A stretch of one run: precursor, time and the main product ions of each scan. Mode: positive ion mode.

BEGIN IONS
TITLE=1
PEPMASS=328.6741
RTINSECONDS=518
109.089 15
123.136 18
137.097 12
199.169 14
245.085 12
275.232 11
292.190 16
293.345 16
294.243 12
302.116 13
309.274 131
310.253 999
311.263 115
312.285 46
END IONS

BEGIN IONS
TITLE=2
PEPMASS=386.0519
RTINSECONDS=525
159.159 37
187.083 44
199.179 37
201.068 35
211.144 35
223.137 72
225.101 66
227.147 33
235.137 55
237.147 38
239.092 55
241.114 106
243.157 45
253.156 90
255.171 127
257.132 62
259.125 103
271.146 78
273.124 62
274.206 53
275.155 37
276.208 35
277.190 42
289.213 35
295.245 34
309.215 81
311.204 48
327.177 45
339.220 51
349.193 188
350.257 208
351.261 39
355.213 109
367.208 999
368.255 573
369.179 88
END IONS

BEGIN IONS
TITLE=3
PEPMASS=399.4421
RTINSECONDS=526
193.080 52
199.077 57
215.176 94
223.133 141
235.177 88
237.110 61
239.136 78
241.121 77
253.110 71
255.050 115
257.136 125
261.031 63
263.071 66
269.123 58
271.103 79
274.128 96
287.054 67
288.930 63
289.200 121
309.223 61
317.226 69
323.141 69
325.130 64
327.127 76
335.116 116
336.128 62
339.183 59
345.119 105
353.246 244
355.255 106
362.263 66
362.997 123
364.201 118
380.297 192
381.188 999
382.270 197
END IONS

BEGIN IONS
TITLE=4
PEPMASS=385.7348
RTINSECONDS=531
147.136 48
171.148 37
185.068 29
201.112 53
209.046 30
211.150 45
215.069 34
223.131 68
225.136 65
235.015 50
239.121 44
241.140 161
243.135 49
249.125 42
253.160 75
255.156 145
257.126 58
259.135 83
260.144 37
265.179 56
267.025 41
271.069 50
273.166 112
289.157 36
295.156 46
309.188 65
319.189 56
327.156 38
331.120 47
349.222 180
350.254 68
355.268 82
366.331 33
367.217 999
368.221 286
369.241 58
END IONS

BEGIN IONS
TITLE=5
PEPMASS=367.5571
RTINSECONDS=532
171.070 71
185.041 104
199.202 70
209.134 110
211.159 102
216.117 72
223.091 115
225.124 112
227.114 88
229.121 67
235.073 179
237.089 189
239.107 145
241.130 131
251.081 139
253.125 195
255.119 126
257.083 109
259.123 80
271.109 81
275.163 106
279.089 62
283.128 71
291.133 135
293.128 90
295.152 119
297.001 64
307.139 100
308.165 99
309.167 78
324.218 78
331.203 268
339.171 75
348.255 908
349.225 999
350.225 607
END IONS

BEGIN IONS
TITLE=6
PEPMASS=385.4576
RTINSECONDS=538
195.085 37
197.063 50
201.043 52
211.088 39
215.051 35
223.129 67
225.074 76
227.109 37
229.194 41
235.116 34
239.130 41
241.124 81
243.155 76
247.121 39
253.134 70
255.147 158
257.138 48
259.153 85
265.113 43
267.167 36
271.107 71
273.114 50
279.177 37
291.112 57
295.253 56
309.149 39
321.205 41
323.206 36
327.206 60
349.205 213
350.276 103
355.124 49
365.316 69
366.285 323
367.224 999
368.246 231
END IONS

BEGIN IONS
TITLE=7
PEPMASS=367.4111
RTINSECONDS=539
109.060 93
157.083 84
169.080 89
173.063 94
197.076 124
209.113 105
211.058 102
221.020 106
223.100 313
235.072 178
238.064 86
239.139 205
241.129 247
247.153 122
251.078 124
253.099 170
265.062 133
275.089 85
290.173 128
291.162 96
293.152 171
295.150 102
306.305 150
309.143 138
311.276 97
312.144 99
323.109 114
324.320 147
325.274 141
331.105 173
337.139 85
339.205 112
348.161 557
349.223 999
350.222 717
351.314 97
END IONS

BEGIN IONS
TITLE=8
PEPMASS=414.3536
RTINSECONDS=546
119.121 65
270.022 13
280.159 17
282.175 35
295.012 17
323.222 65
324.228 259
325.228 58
326.206 82
327.166 33
334.313 65
335.279 26
336.274 11
342.257 41
347.107 10
352.292 785
353.291 200
354.250 21
377.306 58
378.261 160
379.259 38
382.179 13
388.332 10
394.270 51
395.282 274
396.270 999
397.248 153
END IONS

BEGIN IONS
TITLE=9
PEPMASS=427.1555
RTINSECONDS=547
147.076 14
159.061 15
173.042 214
174.122 118
175.116 14
186.144 16
196.109 38
214.109 24
215.085 10
243.248 45
244.254 25
245.166 999
246.146 160
297.155 24
313.878 19
314.174 60
392.332 20
407.228 11
408.264 14
410.374 13
END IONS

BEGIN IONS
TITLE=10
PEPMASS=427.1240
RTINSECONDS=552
159.078 77
160.078 108
173.077 231
174.055 139
175.053 33
214.095 61
231.170 663
232.152 102
243.115 37
244.170 70
245.181 999
246.183 135
266.036 31
279.224 36
297.185 48
310.147 34
314.125 47
338.233 47
339.112 42
349.172 44
354.165 49
355.099 33
356.230 38
359.212 58
367.239 32
368.205 38
377.179 71
384.293 47
391.227 35
392.317 85
395.281 31
407.214 527
408.248 368
409.108 78
409.341 68
410.314 205
END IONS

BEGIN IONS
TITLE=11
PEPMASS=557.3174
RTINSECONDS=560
511.115 16
513.021 38
514.038 35
524.038 13
524.992 415
525.986 343
526.993 111
527.917 14
539.001 999
539.976 308
541.029 60
END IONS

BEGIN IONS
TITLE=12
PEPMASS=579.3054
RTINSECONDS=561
253.947 14
282.198 18
321.992 14
354.087 193
355.146 51
367.121 73
376.054 13
385.022 10
421.772 11
465.210 15
467.231 39
480.229 207
481.221 74
490.439 12
508.427 27
530.980 181
532.008 60
532.889 23
544.418 12
546.921 45
547.083 12
547.956 999
548.962 578
549.903 93
560.365 37
560.893 73
561.334 30
561.949 18
562.356 45
563.465 24
569.116 13
END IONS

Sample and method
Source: Fungi
Acquired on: amaZon X
Preparation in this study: Crude extracts of fungal strains in pure culture analysed by UPLC-ESI-MS/MS on an amaZon X ion trap.
Method: UPLC-ESI-MS/MS, amaZon X
Material: crude extract of pure fungal culture
Setting: root endosphere isolate
Project: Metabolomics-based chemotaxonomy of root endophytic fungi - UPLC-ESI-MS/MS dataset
